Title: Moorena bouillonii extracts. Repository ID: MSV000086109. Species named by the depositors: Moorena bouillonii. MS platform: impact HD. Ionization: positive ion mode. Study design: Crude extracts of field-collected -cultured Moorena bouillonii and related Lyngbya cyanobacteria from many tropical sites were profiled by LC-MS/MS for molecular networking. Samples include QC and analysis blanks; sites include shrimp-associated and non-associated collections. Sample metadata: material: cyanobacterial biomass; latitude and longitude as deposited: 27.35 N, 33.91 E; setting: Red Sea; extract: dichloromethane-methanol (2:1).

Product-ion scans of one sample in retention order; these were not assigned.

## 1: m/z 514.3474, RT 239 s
181.024,1%
426.328,35%
427.331,11%
454.324,1%
514.347,100%

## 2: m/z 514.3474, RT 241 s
426.329,35%
427.330,8%
428.334,2%
514.347,100%

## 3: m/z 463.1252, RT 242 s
73.015,4%
167.036,6%
207.014,13%
208.016,4%
208.994,5%
223.046,64%
224.046,13%
225.027,84%
226.027,16%
227.021,9%
266.984,5%
267.987,4%
281.038,36%
282.040,4%
283.016,8%
284.996,13%
285.995,5%
286.995,4%
299.050,100%
300.050,33%
301.048,20%
355.062,12%

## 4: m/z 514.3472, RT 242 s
256.248,1%
426.329,31%
427.332,12%
428.332,2%
514.346,100%

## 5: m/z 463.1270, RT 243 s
73.014,6%
149.021,10%
167.033,10%
207.014,20%
223.046,67%
224.047,12%
225.026,87%
226.027,20%
227.021,8%
281.039,37%
282.042,12%
283.023,6%
284.995,10%
286.990,5%
297.071,9%
298.071,4%
299.049,100%
300.049,20%
301.047,15%
355.058,7%
356.059,8%
461.278,4%

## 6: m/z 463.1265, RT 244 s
73.013,6%
149.023,12%
167.034,11%
207.014,27%
223.047,75%
224.048,19%
225.027,100%
226.027,21%
227.022,14%
266.987,6%
281.037,35%
282.039,13%
283.018,11%
284.997,18%
285.998,5%
299.051,98%
300.050,30%
301.049,21%
355.062,13%
356.060,7%
359.018,6%
461.282,6%

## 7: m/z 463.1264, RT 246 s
73.013,5%
149.020,5%
167.036,8%
207.014,18%
208.015,8%
223.048,59%
224.048,19%
225.025,64%
226.026,19%
227.009,8%
281.039,28%
282.038,11%
283.023,8%
284.995,14%
287.001,4%
297.069,8%
299.050,100%
300.051,25%
301.051,15%
355.059,7%
356.062,5%
461.283,11%

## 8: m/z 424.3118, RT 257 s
114.100,17%
134.034,4%
422.247,4%
424.313,100%

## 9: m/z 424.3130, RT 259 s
114.101,12%
115.104,2%
149.057,2%
181.049,2%
424.313,100%

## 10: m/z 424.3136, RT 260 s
114.100,14%
115.103,3%
205.127,2%
424.312,100%

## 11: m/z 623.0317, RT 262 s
269.923,4%
289.931,6%
290.915,4%
291.927,4%
331.944,10%
333.940,4%
351.951,9%
353.947,5%
373.955,4%
393.964,22%
395.960,4%
413.970,13%
415.966,13%
455.983,19%
457.978,5%
475.990,21%
477.986,37%
478.983,4%
540.004,93%
541.007,11%
558.015,29%
623.031,100%

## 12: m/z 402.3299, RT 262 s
83.017,4%
93.039,4%
105.042,7%
107.058,12%
117.043,5%
119.059,11%
121.074,8%
130.097,100%
131.101,5%
133.078,7%
145.076,9%
147.092,8%
148.097,5%
159.094,7%
161.109,10%
173.112,4%
182.134,5%
304.252,23%
305.251,9%
400.274,12%
400.309,6%
402.328,10%

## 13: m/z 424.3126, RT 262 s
114.100,19%
115.103,4%
164.988,3%
424.312,100%

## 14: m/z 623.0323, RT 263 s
269.924,4%
289.931,5%
290.914,4%
331.943,9%
333.939,4%
351.951,8%
353.946,4%
373.957,4%
393.964,17%
413.971,12%
415.965,12%
455.982,17%
457.981,6%
475.990,19%
477.986,34%
478.983,4%
540.004,85%
541.006,9%
558.015,28%
623.032,100%

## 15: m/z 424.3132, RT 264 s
114.100,19%
205.125,3%
422.244,5%
424.313,100%

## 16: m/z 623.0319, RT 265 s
269.923,4%
289.931,7%
290.916,4%
331.944,11%
351.952,8%
353.947,4%
393.964,23%
395.960,4%
413.971,14%
415.966,13%
455.982,18%
457.978,7%
475.989,20%
477.986,34%
540.004,94%
541.006,10%
558.015,31%
623.032,100%

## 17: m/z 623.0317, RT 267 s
125.965,4%
269.923,5%
287.934,4%
289.931,6%
291.926,4%
331.944,10%
351.952,8%
353.947,4%
373.957,4%
393.963,17%
413.971,11%
415.967,11%
455.983,17%
457.979,5%
475.989,18%
477.986,33%
540.004,83%
541.006,9%
558.014,31%
623.031,100%

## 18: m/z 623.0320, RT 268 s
269.924,4%
289.930,6%
290.916,4%
291.927,4%
329.949,4%
331.944,11%
333.940,4%
351.951,7%
353.947,4%
393.964,19%
413.971,12%
415.965,12%
455.983,19%
457.978,6%
475.988,20%
477.986,36%
478.984,4%
540.004,88%
541.007,10%
558.014,28%
559.016,4%
623.032,100%

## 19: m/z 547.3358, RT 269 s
98.067,34%
119.047,3%
134.071,69%
135.075,5%
144.079,3%
160.089,16%
161.092,3%
206.041,3%
259.167,5%
386.246,100%
387.248,21%
388.252,3%
532.323,4%
545.403,4%
547.335,46%

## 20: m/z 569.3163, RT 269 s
171.099,5%
408.198,5%
463.238,14%
569.318,100%

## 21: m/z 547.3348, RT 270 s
98.067,36%
99.072,6%
129.069,6%
134.072,98%
135.074,9%
160.087,19%
173.096,6%
204.028,14%
222.041,13%
386.247,100%
387.250,32%
493.990,9%
532.315,5%
533.321,6%
547.338,43%

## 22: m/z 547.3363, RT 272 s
98.067,37%
99.069,6%
134.072,73%
135.074,8%
160.091,19%
204.028,5%
259.177,4%
386.246,100%
387.250,29%
388.250,7%
532.322,12%
547.336,43%

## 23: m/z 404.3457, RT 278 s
93.040,4%
95.055,6%
107.057,5%
109.073,5%
121.074,5%
130.097,100%
131.101,7%
135.092,5%
149.109,3%
306.267,22%
307.270,4%
404.346,11%

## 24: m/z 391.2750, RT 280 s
95.056,5%
119.059,4%
130.097,4%
149.000,12%
225.031,4%
391.274,100%

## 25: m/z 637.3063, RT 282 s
147.093,7%
239.031,5%
337.014,30%
338.016,4%
393.079,35%
394.082,6%
469.114,8%
525.177,43%
526.183,9%
581.242,100%
582.246,36%
583.248,5%
637.304,29%

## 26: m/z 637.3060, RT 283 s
147.093,6%
239.031,5%
337.014,29%
338.018,4%
393.079,32%
394.083,6%
469.114,8%
525.178,38%
526.181,12%
581.242,100%
582.245,35%
583.248,6%
637.305,29%

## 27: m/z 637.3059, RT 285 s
147.093,7%
239.031,6%
337.014,34%
338.019,4%
393.079,35%
394.083,5%
469.113,8%
525.177,39%
526.180,12%
581.242,100%
582.245,30%
583.249,6%
637.305,27%

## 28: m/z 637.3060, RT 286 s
147.093,8%
239.031,4%
337.014,36%
338.017,4%
393.079,36%
394.083,7%
469.114,9%
525.178,39%
526.181,12%
581.241,100%
582.245,32%
583.248,7%
637.305,27%

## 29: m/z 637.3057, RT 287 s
147.094,8%
239.032,4%
337.014,36%
338.018,4%
393.079,41%
394.082,8%
469.113,11%
525.177,40%
526.181,11%
581.242,100%
582.244,35%
583.247,7%
637.306,26%

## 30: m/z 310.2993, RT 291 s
228.216,100%
229.220,12%
310.299,20%

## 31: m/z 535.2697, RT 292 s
73.014,2%
223.047,8%
224.051,2%
225.028,5%
266.987,3%
281.039,4%
284.996,11%
299.051,12%
300.047,2%
301.046,2%
355.060,17%
356.063,6%
357.060,2%
433.195,2%
434.245,2%
435.245,6%
436.248,2%
447.212,4%
507.274,10%
508.277,4%
533.250,4%
535.268,100%

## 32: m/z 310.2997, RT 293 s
228.215,100%
229.220,15%
310.299,14%

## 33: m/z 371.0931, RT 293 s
73.013,14%
91.025,8%
107.057,4%
149.021,13%
167.034,8%
225.024,4%
266.985,37%
267.987,5%
268.965,19%
269.966,6%
270.963,6%
281.036,10%
283.019,8%
284.014,4%
284.998,100%
285.996,20%
286.992,14%
299.051,43%
300.046,4%
301.051,9%
303.008,9%
355.065,7%

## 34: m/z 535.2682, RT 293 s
73.013,6%
207.014,4%
223.047,17%
225.025,13%
266.984,9%
281.036,5%
282.038,3%
284.997,24%
286.000,6%
299.049,19%
300.050,5%
355.061,33%
356.059,9%
357.060,4%
371.093,3%
434.245,3%
435.248,4%
447.211,4%
507.270,12%
508.273,4%
533.254,5%
535.269,100%

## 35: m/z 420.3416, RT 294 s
79.022,3%
81.038,5%
93.039,4%
95.055,6%
107.058,4%
121.074,6%
130.097,100%
131.100,8%
135.091,4%
147.093,4%
280.251,4%
322.265,13%
378.329,4%
420.341,10%

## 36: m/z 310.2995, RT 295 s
88.045,4%
102.062,4%
228.216,100%
229.219,14%
310.299,14%

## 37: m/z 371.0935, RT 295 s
73.013,27%
91.027,9%
149.021,8%
150.998,7%
167.034,15%
225.026,7%
250.951,8%
265.008,7%
266.984,46%
267.990,8%
268.965,28%
269.967,9%
281.035,13%
282.036,5%
283.018,8%
284.998,100%
285.997,26%
286.996,13%
299.049,49%
300.049,9%
301.048,6%
303.009,8%

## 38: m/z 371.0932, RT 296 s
73.014,18%
91.027,7%
132.040,6%
149.020,9%
151.001,5%
167.036,5%
169.014,9%
265.001,4%
266.985,34%
267.982,14%
268.967,38%
269.971,8%
281.036,17%
283.020,15%
284.997,100%
285.997,21%
286.992,14%
299.049,40%
300.053,10%
301.048,8%
303.010,9%
355.060,17%

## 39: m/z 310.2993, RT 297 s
102.062,3%
228.216,100%
229.219,13%
310.299,19%

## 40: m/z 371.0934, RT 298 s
73.013,28%
91.029,9%
114.027,8%
132.040,6%
149.023,5%
151.000,7%
167.035,11%
250.953,6%
266.986,29%
267.984,8%
268.966,22%
269.967,5%
281.037,13%
283.019,10%
284.997,100%
285.998,21%
286.993,22%
299.048,42%
300.046,9%
301.044,6%
303.008,13%
355.062,8%

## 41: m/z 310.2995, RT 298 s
88.044,3%
228.215,100%
229.219,15%
310.300,15%

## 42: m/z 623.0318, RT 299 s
269.923,5%
289.931,5%
331.943,9%
351.951,7%
353.947,4%
373.957,4%
393.964,18%
413.971,14%
415.966,11%
455.983,15%
457.979,7%
475.989,17%
477.985,32%
478.986,4%
540.004,83%
541.007,10%
558.015,27%
623.032,100%

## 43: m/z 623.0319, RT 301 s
269.923,4%
289.932,7%
290.915,4%
329.949,4%
331.944,14%
333.940,5%
349.954,4%
351.952,9%
353.947,5%
373.956,4%
393.963,21%
395.959,4%
413.970,13%
415.966,12%
455.983,20%
457.979,6%
475.989,21%
477.985,37%
540.004,88%
541.008,9%
558.016,31%
623.032,100%

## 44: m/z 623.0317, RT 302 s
269.923,4%
289.931,7%
290.914,5%
291.927,4%
329.947,4%
331.943,12%
333.940,3%
351.950,8%
353.947,4%
393.963,23%
413.969,13%
415.966,12%
455.982,17%
457.978,5%
475.989,18%
477.985,35%
478.983,4%
540.004,90%
541.004,9%
558.015,30%
623.031,100%

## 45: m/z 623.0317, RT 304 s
269.923,4%
287.936,4%
289.930,7%
291.927,5%
329.950,4%
331.943,12%
333.939,4%
351.951,9%
353.947,5%
373.957,5%
393.963,21%
395.960,4%
413.970,14%
415.967,14%
455.982,19%
457.978,6%
475.989,21%
477.985,38%
540.004,94%
541.006,11%
558.015,30%
623.031,100%

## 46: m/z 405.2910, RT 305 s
95.057,7%
105.041,5%
109.075,5%
112.085,6%
130.097,100%
131.102,5%
175.126,5%
306.264,4%
308.284,22%
309.288,11%
360.316,4%
403.310,5%
405.290,95%

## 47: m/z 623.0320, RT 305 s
125.966,4%
269.923,4%
287.936,4%
289.931,5%
291.926,4%
331.944,11%
333.940,4%
351.951,8%
353.945,4%
393.964,20%
413.970,13%
415.967,12%
455.983,19%
457.977,6%
475.990,22%
477.986,35%
478.983,4%
540.004,89%
541.007,10%
558.016,28%
623.032,100%

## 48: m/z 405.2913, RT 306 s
81.033,4%
83.054,5%
93.042,3%
95.054,11%
109.072,6%
123.091,3%
130.097,80%
131.100,7%
306.270,5%
308.283,22%
309.285,8%
405.290,100%

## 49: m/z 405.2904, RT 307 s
102.062,4%
109.073,8%
123.093,7%
130.097,58%
131.100,8%
306.266,5%
360.318,4%
405.292,100%

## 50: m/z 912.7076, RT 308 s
184.054,3%
196.849,2%
210.127,3%
262.125,9%
315.176,2%
362.184,2%
489.292,5%
616.389,4%
617.398,3%
658.488,2%
909.648,4%
912.707,100%

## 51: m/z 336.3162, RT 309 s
81.037,11%
83.054,18%
95.055,9%
97.035,8%
97.071,17%
100.083,7%
107.056,7%
109.073,5%
111.052,8%
114.064,9%
119.057,8%
125.069,7%
128.081,6%
135.091,9%
153.102,6%
219.193,18%
254.231,11%
256.250,20%
336.317,100%

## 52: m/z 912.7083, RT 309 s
262.128,6%
352.170,3%
362.187,2%
616.394,4%
909.666,2%
910.645,2%
912.707,100%

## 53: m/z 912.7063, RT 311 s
210.134,2%
262.127,6%
362.186,3%
479.263,4%
616.398,3%
658.493,2%
912.708,100%

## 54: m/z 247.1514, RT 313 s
107.032,12%
124.060,100%
125.063,5%
148.063,27%
165.091,6%

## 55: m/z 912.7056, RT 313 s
164.897,2%
210.130,2%
262.129,6%
362.190,3%
363.201,2%
489.292,4%
616.390,6%
658.495,2%
785.587,2%
786.610,2%
912.706,100%

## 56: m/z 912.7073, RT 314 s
262.127,7%
362.183,5%
479.272,2%
489.293,4%
616.393,4%
617.388,2%
658.508,7%
785.606,3%
912.708,100%

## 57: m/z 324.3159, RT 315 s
102.061,7%
116.081,3%
242.232,100%
243.236,12%
244.243,3%
324.318,23%

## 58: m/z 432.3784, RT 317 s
93.040,4%
95.055,6%
107.057,4%
109.073,4%
121.075,8%
130.097,100%
131.101,10%
133.077,3%
135.091,4%
158.132,7%
334.300,21%
335.301,7%
344.967,6%
432.375,15%

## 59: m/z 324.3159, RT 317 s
88.045,4%
242.233,100%
243.236,20%
324.316,17%

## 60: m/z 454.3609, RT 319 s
130.097,1%
134.031,1%
345.156,1%
401.225,2%
454.361,100%

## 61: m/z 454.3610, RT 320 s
130.099,1%
454.360,100%

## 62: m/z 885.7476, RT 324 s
210.131,14%
453.313,3%
454.361,100%
455.364,32%
456.366,6%

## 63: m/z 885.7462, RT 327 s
210.131,24%
312.169,4%
454.361,100%
455.365,30%
456.368,4%
